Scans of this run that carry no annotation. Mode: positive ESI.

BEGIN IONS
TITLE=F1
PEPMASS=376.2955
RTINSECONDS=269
256.9648 261
267.2764 35
274.9774 78
316.0125 38
341.2203 100
341.3035 181
359.3077 27
359.3223 21
374.2673 28
374.2823 21
376.2964 999
END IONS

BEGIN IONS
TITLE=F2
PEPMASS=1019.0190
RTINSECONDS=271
343.3496 45
344.3501 999
681.6837 823
1019.0184 178
END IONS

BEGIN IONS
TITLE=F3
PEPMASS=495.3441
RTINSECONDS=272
376.2906 451
377.3001 52
413.2616 169
436.3110 999
437.3189 49
495.3398 67
END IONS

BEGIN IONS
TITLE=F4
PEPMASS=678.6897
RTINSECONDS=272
304.3087 80
305.3153 55
322.3140 128
323.3221 99
324.3247 63
338.3413 403
339.3455 999
340.3500 991
341.0955 61
341.3514 396
678.6885 884
END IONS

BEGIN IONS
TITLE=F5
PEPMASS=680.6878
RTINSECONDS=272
343.3495 999
680.6805 262
END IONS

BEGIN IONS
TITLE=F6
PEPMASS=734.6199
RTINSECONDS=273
173.0430 48
285.1670 99
396.3939 63
397.2921 999
397.3994 51
415.3035 164
734.6228 526
END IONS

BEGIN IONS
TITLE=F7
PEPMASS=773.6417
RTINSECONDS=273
184.0740 81
376.2899 95
419.3142 51
435.4016 59
436.3111 999
436.4010 71
773.6393 658
END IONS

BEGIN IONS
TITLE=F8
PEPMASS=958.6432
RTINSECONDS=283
509.1854 97
565.2479 121
621.3079 999
958.6404 295
END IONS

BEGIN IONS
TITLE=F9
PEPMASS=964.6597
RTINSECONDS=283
344.3502 31
621.3118 22
627.3180 532
645.3271 211
964.6523 999
END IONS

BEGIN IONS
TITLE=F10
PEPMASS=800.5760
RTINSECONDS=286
184.0730 266
782.5665 999
800.5730 664
END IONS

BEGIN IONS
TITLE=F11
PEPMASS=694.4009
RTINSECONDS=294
74.0981 114
184.0733 16
579.5355 350
621.3122 62
694.3987 999
END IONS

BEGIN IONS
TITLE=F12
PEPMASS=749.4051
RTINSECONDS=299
87.0563 167
129.0504 44
129.1018 701
184.0714 47
643.2902 744
749.4040 999
END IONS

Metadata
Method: positive mode
Run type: pooled QC
Dataset: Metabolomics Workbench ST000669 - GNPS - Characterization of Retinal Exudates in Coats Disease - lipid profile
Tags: Metabolomics Workbench, ST000669, MS analysis
Accession: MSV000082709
